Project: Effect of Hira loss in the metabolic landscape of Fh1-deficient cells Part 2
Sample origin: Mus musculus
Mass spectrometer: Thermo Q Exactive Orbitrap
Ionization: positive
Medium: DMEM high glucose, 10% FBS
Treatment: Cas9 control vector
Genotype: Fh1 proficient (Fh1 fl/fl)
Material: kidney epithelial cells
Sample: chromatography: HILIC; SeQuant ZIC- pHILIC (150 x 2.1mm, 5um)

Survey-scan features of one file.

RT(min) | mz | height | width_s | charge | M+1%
20.04 | 88.076 | 6.7e5 | 10 | - | -
20.04 | 212.125 | 1.9e5 | 26 | - | -
20.06 | 98.984 | 9.2e5 | 64 | - | -
20.06 | 212.084 | 4.8e5 | 203 | - | -
20.06 | 139.018 | 1.9e5 | 136 | - | -
20.06 | 212.180 | 1.3e5 | 14 | - | -
20.06 | 143.107 | 1.2e5 | 175 | - | -
20.08 | 212.081 | 2.0e5 | 107 | - | -
20.08 | 212.112 | 1.2e5 | 38 | - | -
20.12 | 88.076 | 6.5e5 | 5 | - | -
20.12 | 234.918 | 2.4e5 | 9 | - | -
20.14 | 136.022 | 4.5e5 | 47 | - | -
20.14 | 445.165 | 3.8e5 | 70 | - | -
20.14 | 462.146 | 2.6e5 | 189 | - | -
20.17 | 212.106 | 4.6e5 | 192 | - | -
20.19 | 164.067 | 3.4e5 | 176 | - | -
20.27 | 271.143 | 2.7e5 | 22 | - | -
20.27 | 382.200 | 1.7e5 | 50 | - | -
20.34 | 212.181 | 1.2e5 | 10 | - | -
20.38 | 88.076 | 5.6e5 | 11 | - | -
20.42 | 212.011 | 1.4e5 | 14 | - | -
20.48 | 79.021 | 1.4e6 | 9 | 1 | 4
20.51 | 123.040 | 4.7e5 | 68 | - | -
20.53 | 163.133 | 1.6e6 | 135 | - | -
20.55 | 143.040 | 3.7e5 | 160 | - | -
20.61 | 193.095 | 1.9e5 | 42 | - | -
20.61 | 212.178 | 1.2e5 | 38 | - | -
20.67 | 97.991 | 1.2e5 | 118 | - | -
20.74 | 140.971 | 2.8e5 | 159 | - | -
20.76 | 79.021 | 1.5e6 | 6 | - | -
20.78 | 305.251 | 7.9e5 | 250 | - | -
20.78 | 123.040 | 4.3e5 | 39 | - | -
20.78 | 212.065 | 1.5e5 | 13 | - | -
20.87 | 152.128 | 2.5e5 | 203 | - | -
20.91 | 112.112 | 1.7e5 | 78 | - | -
20.93 | 831.029 | 2.1e5 | 5 | - | -
21.00 | 831.279 | 2.1e5 | 9 | - | -
21.12 | 220.133 | 1.9e5 | 16 | - | -
21.12 | 406.222 | 1.3e5 | 22 | - | -
21.14 | 88.076 | 7.7e5 | 90 | - | -
21.14 | 329.159 | 7.0e5 | 11 | 1 | 18
21.14 | 420.259 | 5.5e5 | 11 | - | -
21.14 | 448.290 | 2.8e5 | 10 | - | -
21.14 | 441.188 | 2.4e5 | 13 | - | -
21.14 | 273.097 | 1.6e5 | 11 | - | -
21.14 | 482.405 | 1.5e5 | 11 | - | -
21.14 | 212.180 | 1.2e5 | 19 | - | -
21.16 | 425.214 | 1.5e6 | 13 | 1 | 29
21.16 | 361.222 | 9.8e5 | 13 | 1 | 20
21.16 | 378.248 | 5.4e5 | 13 | 1 | 21
21.16 | 434.275 | 1.4e5 | 13 | - | -
21.16 | 438.379 | 1.2e5 | 16 | - | -
21.19 | 506.296 | 2.2e5 | 11 | - | -
21.19 | 259.154 | 2.0e5 | 14 | - | -
21.21 | 251.176 | 2.2e5 | 42 | - | -
21.21 | 394.352 | 1.6e5 | 11 | - | -
21.23 | 316.248 | 1.5e5 | 8 | - | -
21.25 | 310.235 | 1.8e5 | 11 | - | -
21.27 | 247.227 | 1.7e5 | 28 | - | -
21.27 | 350.326 | 1.4e5 | 16 | - | -
21.27 | 360.238 | 1.3e5 | 15 | - | -
21.31 | 343.211 | 1.2e6 | 14 | 1 | 22
21.31 | 269.138 | 2.2e5 | 15 | - | -
21.31 | 348.028 | 1.6e5 | 226 | - | -
21.33 | 279.159 | 8.0e5 | 52 | 1 | 19
21.33 | 388.227 | 4.5e5 | 18 | 1 | 27
21.33 | 290.186 | 2.3e5 | 20 | - | -
21.33 | 258.279 | 2.3e5 | 14 | - | -
21.33 | 275.258 | 1.7e5 | 32 | - | -
21.33 | 244.227 | 1.5e5 | 13 | - | -
21.33 | 139.003 | 1.5e5 | 24 | - | -
21.38 | 208.170 | 5.8e5 | 20 | 1 | 15
21.40 | 205.086 | 1.3e5 | 37 | - | -
21.50 | 200.201 | 1.7e5 | 14 | - | -
21.53 | 220.169 | 2.7e5 | 15 | - | -
21.55 | 831.027 | 1.5e5 | 8 | - | -
21.59 | 202.180 | 2.1e5 | 81 | - | -
21.61 | 114.091 | 1.4e6 | 168 | - | -
21.61 | 98.984 | 1.0e6 | 33 | - | -
21.61 | 228.232 | 1.6e5 | 19 | - | -
21.63 | 212.178 | 1.2e5 | 26 | - | -
21.70 | 98.984 | 8.3e5 | 5 | - | -
21.74 | 212.124 | 1.2e5 | 8 | - | -
21.87 | 98.984 | 8.3e5 | 13 | - | -
21.87 | 212.081 | 1.2e5 | 9 | - | -
21.91 | 404.187 | 6.4e5 | 34 | - | -
21.97 | 372.232 | 9.4e5 | 31 | - | -
21.97 | 98.984 | 8.1e5 | 18 | - | -
21.97 | 405.188 | 1.4e5 | 23 | - | -
21.99 | 151.032 | 6.5e5 | 34 | 1 | 8
22.03 | 373.235 | 2.5e5 | 29 | - | -
22.16 | 79.021 | 1.0e6 | 9 | - | -
22.37 | 212.104 | 2.1e5 | 29 | - | -
22.48 | 431.198 | 4.3e5 | 50 | 1 | 33
22.50 | 288.149 | 4.0e5 | 43 | 1 | 24
22.52 | 98.984 | 8.2e5 | 19 | - | -
22.54 | 88.076 | 7.6e5 | 67 | - | -
22.69 | 98.984 | 7.8e5 | 14 | - | -
22.69 | 358.216 | 1.4e5 | 45 | - | -
22.71 | 163.133 | 1.2e6 | 39 | - | -
